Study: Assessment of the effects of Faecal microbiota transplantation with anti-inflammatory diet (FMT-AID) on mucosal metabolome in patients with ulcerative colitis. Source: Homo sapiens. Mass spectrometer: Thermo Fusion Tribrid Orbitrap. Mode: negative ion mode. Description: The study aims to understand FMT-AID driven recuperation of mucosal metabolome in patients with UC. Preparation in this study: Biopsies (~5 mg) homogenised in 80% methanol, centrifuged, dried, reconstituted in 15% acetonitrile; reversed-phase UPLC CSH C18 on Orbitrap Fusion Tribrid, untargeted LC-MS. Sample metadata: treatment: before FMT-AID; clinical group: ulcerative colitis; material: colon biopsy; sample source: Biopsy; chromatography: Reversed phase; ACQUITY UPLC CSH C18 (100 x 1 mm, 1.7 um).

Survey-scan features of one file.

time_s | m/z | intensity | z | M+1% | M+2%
237 | 625.124 | 4.7e4 | 1 | 26 | -
237 | 357.105 | 4.5e4 | - | - | -
237 | 366.999 | 4.2e4 | - | - | -
237 | 619.107 | 4.0e4 | - | - | -
237 | 548.104 | 3.3e4 | - | - | -
237 | 571.131 | 3.1e4 | - | - | -
237 | 283.082 | 2.6e4 | - | - | -
237 | 458.099 | 2.4e4 | - | - | -
237 | 415.004 | 2.3e4 | - | - | -
237 | 66.768 | 2.3e4 | - | - | -
237 | 586.142 | 2.2e4 | - | - | -
237 | 336.058 | 1.5e4 | - | - | -
237 | 327.029 | 1.3e4 | - | - | -
237 | 66.769 | 1.3e4 | - | - | -
237 | 630.132 | 1.2e4 | - | - | -
237 | 89.026 | 1.1e4 | - | - | -
237 | 618.191 | 1.0e4 | - | - | -
237 | 266.594 | 9.3e3 | - | - | -
237 | 380.061 | 9.1e3 | - | - | -
237 | 177.021 | 8.3e3 | - | - | -
239 | 399.116 | 9.2e4 | - | - | -
239 | 627.086 | 5.2e4 | 1 | 19 | -
239 | 318.061 | 3.4e4 | - | - | -
239 | 87.045 | 3.4e4 | - | - | -
239 | 461.979 | 3.0e4 | - | - | -
239 | 547.120 | 2.9e4 | - | - | -
239 | 345.080 | 2.7e4 | - | - | -
239 | 412.043 | 2.6e4 | - | - | -
239 | 479.984 | 2.5e4 | - | - | -
239 | 380.052 | 2.5e4 | - | - | -
239 | 421.098 | 2.3e4 | - | - | -
239 | 406.991 | 2.2e4 | - | - | -
239 | 414.127 | 2.0e4 | - | - | -
239 | 427.007 | 1.9e4 | - | - | -
239 | 418.059 | 1.8e4 | - | - | -
239 | 611.182 | 1.7e4 | - | - | -
239 | 400.020 | 1.3e4 | - | - | -
239 | 640.135 | 1.2e4 | - | - | -
239 | 410.001 | 1.2e4 | - | - | -
239 | 293.070 | 1.1e4 | - | - | -
239 | 401.967 | 1.0e4 | - | - | -
239 | 379.087 | 9.3e3 | - | - | -
239 | 541.954 | 9.1e3 | - | - | -
239 | 593.113 | 8.4e3 | - | - | -
239 | 173.008 | 7.2e3 | - | - | -
239 | 221.030 | 6.7e3 | - | - | -
241 | 331.162 | 9.2e4 | 1 | 14 | -
241 | 235.082 | 7.7e4 | - | - | -
241 | 199.022 | 4.3e4 | - | - | -
241 | 214.987 | 1.5e4 | - | - | -
241 | 221.004 | 1.5e4 | - | - | -
241 | 275.957 | 1.2e4 | - | - | -
241 | 200.056 | 8.9e3 | - | - | -
241 | 480.030 | 8.2e3 | - | - | -
242 | 444.138 | 1.0e4 | - | - | -
242 | 384.033 | 8.4e3 | - | - | -
242 | 95.025 | 8.1e3 | - | - | -
242 | 457.047 | 6.0e3 | - | - | -
244 | 161.936 | 4.0e4 | - | - | -
244 | 173.539 | 3.9e4 | - | - | -
244 | 268.130 | 1.9e4 | - | - | -
244 | 351.131 | 1.5e4 | - | - | -
244 | 104.021 | 1.5e4 | - | - | -
244 | 125.035 | 9.3e3 | - | - | -
244 | 159.103 | 8.6e3 | - | - | -
244 | 379.050 | 7.0e3 | - | - | -
246 | 190.051 | 9.5e4 | - | - | -
246 | 373.100 | 9.2e4 | - | - | -
246 | 204.942 | 3.4e4 | - | - | -
246 | 434.072 | 3.3e4 | - | - | -
246 | 411.189 | 3.1e4 | - | - | -
246 | 337.036 | 2.8e4 | - | - | -
246 | 112.999 | 2.2e4 | - | - | -
246 | 162.933 | 1.4e4 | - | - | -
246 | 213.044 | 1.3e4 | - | - | -
246 | 160.007 | 1.3e4 | - | - | -
246 | 197.902 | 1.2e4 | - | - | -
246 | 355.235 | 1.2e4 | - | - | -
246 | 456.555 | 1.2e4 | - | - | -
246 | 321.050 | 1.1e4 | - | - | -
246 | 143.933 | 1.0e4 | - | - | -
246 | 112.988 | 9.4e3 | - | - | -
246 | 140.012 | 7.3e3 | - | - | -
246 | 188.888 | 6.9e3 | - | - | -
246 | 154.996 | 6.3e3 | - | - | -
248 | 285.909 | 1.0e5 | - | - | -
248 | 90.995 | 4.4e4 | - | - | -
248 | 497.114 | 4.1e4 | - | - | -
248 | 343.053 | 3.0e4 | - | - | -
248 | 300.120 | 2.2e4 | - | - | -
248 | 158.941 | 1.8e4 | - | - | -
248 | 266.090 | 1.8e4 | - | - | -
248 | 151.023 | 1.6e4 | - | - | -
248 | 352.000 | 1.6e4 | - | - | -
248 | 89.015 | 1.5e4 | - | - | -
248 | 399.200 | 1.2e4 | - | - | -
248 | 375.878 | 1.2e4 | - | - | -
248 | 667.093 | 1.1e4 | - | - | -
248 | 246.968 | 9.5e3 | - | - | -
248 | 171.947 | 8.9e3 | - | - | -
248 | 404.015 | 8.3e3 | - | - | -
248 | 299.919 | 7.7e3 | - | - | -
248 | 408.153 | 7.6e3 | - | - | -
248 | 123.028 | 7.4e3 | - | - | -
248 | 243.062 | 7.3e3 | - | - | -
248 | 536.823 | 6.9e3 | - | - | -
249 | 251.079 | 6.8e4 | - | - | -
249 | 197.058 | 5.2e4 | - | - | -
249 | 475.132 | 3.8e4 | - | - | -
249 | 303.914 | 3.7e4 | - | - | -
249 | 315.084 | 3.6e4 | - | - | -
249 | 320.074 | 3.0e4 | - | - | -
249 | 369.022 | 2.4e4 | - | - | -
249 | 293.055 | 2.1e4 | - | - | -
249 | 418.097 | 1.9e4 | - | - | -
249 | 332.074 | 1.3e4 | - | - | -
249 | 137.035 | 1.2e4 | - | - | -
249 | 308.162 | 1.2e4 | - | - | -
249 | 430.231 | 9.2e3 | - | - | -
249 | 248.919 | 9.1e3 | - | - | -
249 | 102.933 | 8.8e3 | - | - | -
249 | 143.935 | 8.1e3 | - | - | -
249 | 286.908 | 7.9e3 | - | - | -
249 | 186.904 | 7.7e3 | - | - | -
249 | 202.072 | 7.4e3 | - | - | -
251 | 231.045 | 1.0e5 | - | - | -
251 | 303.084 | 8.3e4 | - | - | -
251 | 257.078 | 6.4e4 | - | - | -
251 | 335.891 | 4.9e4 | - | - | -
251 | 344.040 | 3.1e4 | - | - | -
251 | 185.057 | 2.2e4 | - | - | -
251 | 154.975 | 1.5e4 | - | - | -
251 | 299.032 | 1.3e4 | - | - | -
251 | 325.862 | 1.2e4 | - | - | -
251 | 232.915 | 1.2e4 | - | - | -
251 | 440.889 | 1.2e4 | - | - | -
251 | 258.916 | 1.2e4 | - | - | -
251 | 188.056 | 1.1e4 | - | - | -
251 | 591.179 | 1.1e4 | - | - | -
251 | 237.930 | 1.1e4 | - | - | -
251 | 227.894 | 9.4e3 | - | - | -
251 | 142.929 | 9.1e3 | - | - | -
251 | 477.566 | 8.8e3 | - | - | -
251 | 177.957 | 8.3e3 | - | - | -
251 | 359.871 | 8.1e3 | - | - | -
251 | 291.865 | 8.0e3 | - | - | -
251 | 268.869 | 7.2e3 | - | - | -
251 | 385.874 | 7.1e3 | - | - | -
251 | 309.870 | 7.0e3 | - | - | -
251 | 240.903 | 6.9e3 | - | - | -
251 | 219.952 | 6.3e3 | - | - | -
253 | 145.931 | 1.1e5 | - | - | -
253 | 378.919 | 2.7e4 | - | - | -
253 | 353.896 | 2.4e4 | - | - | -
253 | 307.891 | 2.2e4 | - | - | -
253 | 371.901 | 2.1e4 | - | - | -
253 | 260.916 | 1.7e4 | - | - | -
253 | 248.900 | 1.7e4 | - | - | -
253 | 343.080 | 1.6e4 | - | - | -
253 | 275.880 | 1.6e4 | - | - | -
253 | 229.874 | 1.5e4 | - | - | -
253 | 289.886 | 1.4e4 | - | - | -
253 | 238.997 | 1.3e4 | - | - | -
253 | 446.906 | 1.2e4 | - | - | -
253 | 226.928 | 1.1e4 | - | - | -
253 | 328.904 | 1.0e4 | - | - | -
253 | 150.026 | 9.3e3 | - | - | -
253 | 328.045 | 9.0e3 | - | - | -
253 | 349.045 | 8.3e3 | - | - | -
253 | 241.892 | 7.8e3 | - | - | -
253 | 422.942 | 7.6e3 | - | - | -
253 | 139.015 | 6.1e3 | - | - | -
255 | 91.013 | 4.4e4 | - | - | -
255 | 181.037 | 3.1e4 | - | - | -
255 | 340.152 | 1.5e4 | - | - | -
255 | 101.941 | 1.2e4 | - | - | -
255 | 322.887 | 9.4e3 | - | - | -
255 | 208.935 | 9.4e3 | - | - | -
255 | 384.936 | 8.3e3 | - | - | -
255 | 306.938 | 8.2e3 | - | - | -
255 | 199.098 | 7.1e3 | - | - | -
255 | 232.935 | 7.0e3 | - | - | -
255 | 365.183 | 6.6e3 | - | - | -
256 | 486.221 | 7.1e4 | - | - | -
256 | 433.123 | 3.2e4 | - | - | -
256 | 105.017 | 3.1e4 | - | - | -
256 | 422.093 | 2.8e4 | - | - | -
258 | 159.939 | 8.6e4 | - | - | -
258 | 400.111 | 8.1e4 | 1 | 20 | -
258 | 417.101 | 4.1e4 | - | - | -
258 | 91.001 | 3.0e4 | - | - | -
258 | 279.099 | 1.8e4 | - | - | -
258 | 251.114 | 1.6e4 | - | - | -
258 | 205.035 | 1.5e4 | - | - | -
258 | 133.050 | 1.4e4 | - | - | -
258 | 472.041 | 1.3e4 | - | - | -
258 | 132.012 | 1.0e4 | - | - | -
258 | 413.089 | 1.0e4 | - | - | -
258 | 350.072 | 9.7e3 | - | - | -
258 | 221.082 | 9.4e3 | - | - | -
